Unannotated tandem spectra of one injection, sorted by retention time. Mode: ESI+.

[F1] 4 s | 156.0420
#mz	rel_int
72.9373	67
74.0966	11
74.9181	5
90.9476	29
102.9480	5
113.9637	90
114.9639	7
115.9641	21
122.9827	5
131.9741	40
132.9588	6
142.9668	9
156.0420	100

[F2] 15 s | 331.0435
#mz	rel_int
56.9652	26
80.9479	7
96.9219	28
98.9187	7
112.8956	21
114.8929	8
143.0314	16
151.0476	10
164.0224	8
169.0952	5
169.9855	23
191.0400	5
199.0751	6
211.0674	8
211.1050	56
211.9963	100
217.0845	6
225.0542	36
243.0643	31
269.0443	21
287.0540	53
305.0654	20

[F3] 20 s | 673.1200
#mz	rel_int
199.9908	10
203.0760	3
204.0247	14
221.0878	3
247.0662	3
279.0561	2
315.0792	78
316.0822	2
337.0617	100
338.0646	3
381.0251	27

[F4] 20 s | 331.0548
#mz	rel_int
56.9652	32
109.9912	5
125.1075	8
128.0020	4
142.0174	8
144.0331	5
164.0230	8
172.0281	5
181.0646	6
183.0440	5
199.0751	19
201.0548	7
217.0857	7
225.0545	54
231.0659	5
243.0650	45
251.0334	5
261.0759	9
269.0439	31
287.0544	73
305.0650	21
331.0515	100

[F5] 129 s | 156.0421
#mz	rel_int
58.0740	3
72.9374	47
73.9376	3
74.0967	19
74.9377	3
90.9476	18
113.9636	57
114.9660	5
115.9641	16
130.0627	5
131.9743	16
132.9758	5
133.9739	4
156.0420	100

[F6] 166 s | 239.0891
#mz	rel_int
221.1634	9
239.0888	100

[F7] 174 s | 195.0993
#mz	rel_int
58.0655	33
71.9522	7
84.9595	4
88.9438	4
113.9639	17
131.9745	7
135.0439	100
136.0473	8
172.9521	4
177.0538	5
195.1001	23

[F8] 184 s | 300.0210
#mz	rel_int
111.0439	5
116.0017	6
136.0821	5
137.1427	5
165.9926	6
177.0218	8
184.0031	7
195.0326	32
213.0435	100
231.0545	22
258.9941	13
269.1705	5
276.9841	5
277.0056	88
295.0162	12

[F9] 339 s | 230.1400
#mz	rel_int
84.9596	13
124.0868	5
148.0868	14
192.9111	4
201.7961	4
230.1397	100

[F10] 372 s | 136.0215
#mz	rel_int
79.0543	3
81.0701	3
91.0537	3
93.0697	5
107.0857	3
109.0763	3
111.9680	3
136.0213	100

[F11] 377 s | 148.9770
#mz	rel_int
79.0540	60
93.0697	93
105.0333	79
107.0605	100
107.0851	77
121.0281	78
121.1011	54
138.9463	51
147.0689	57

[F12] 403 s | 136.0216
#mz	rel_int
63.9815	2
67.0547	2
70.9420	3
93.0696	2
95.0602	2
109.0761	5
136.0216	100

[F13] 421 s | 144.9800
#mz	rel_int
62.9294	20
103.9555	15
121.9660	100
144.9820	3

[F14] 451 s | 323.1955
#mz	rel_int
204.8627	5
277.0919	5
301.1453	28
319.1559	10
323.1951	100

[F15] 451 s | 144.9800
#mz	rel_int
62.9294	20
103.9554	15
121.9660	100
144.9820	3

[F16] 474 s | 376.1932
#mz	rel_int
72.9373	2
331.1343	7
333.1507	22
335.1663	100
336.1695	11
353.1764	2

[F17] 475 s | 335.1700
#mz	rel_int
51.0253	2
81.0701	3
90.0901	2
113.8531	2
140.9362	2
147.1835	2
177.0594	3
255.0674	4
295.0007	3
331.1337	12
333.1507	25
335.1660	100

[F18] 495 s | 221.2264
#mz	rel_int
72.9374	8
81.0701	5
110.0296	3
113.9635	23
127.0229	5
131.9746	5
138.9589	25
156.9695	100

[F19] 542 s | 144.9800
#mz	rel_int
62.9294	18
103.9554	15
121.9659	100
144.9819	3

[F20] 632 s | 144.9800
#mz	rel_int
62.9294	19
103.9553	13
120.9647	3
121.9660	100
122.9641	2
144.9820	2

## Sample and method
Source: Mus musculus
MS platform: Q Exactive
Study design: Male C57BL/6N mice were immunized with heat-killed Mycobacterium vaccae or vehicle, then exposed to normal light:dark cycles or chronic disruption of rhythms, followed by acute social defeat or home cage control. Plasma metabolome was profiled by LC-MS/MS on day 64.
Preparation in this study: Plasma extracted with 80% methanol, lyophilized, resuspended in 50% methanol; 5 µL injected on C18 reverse-phase UHPLC, Q Exactive, positive mode, data-dependent MS/MS.
Time: day 64
Social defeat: yes
Setting: normal light:dark cycle
Treatment: vehicle (borate-buffered saline)
Material: blood plasma
Latitude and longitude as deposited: 40.10 N, 107.25 W
Strain: C57BL/6N
Method: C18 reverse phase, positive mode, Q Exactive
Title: ONR Primary - plasma
Keywords: GNPS, sleep, metabolomics
Accession: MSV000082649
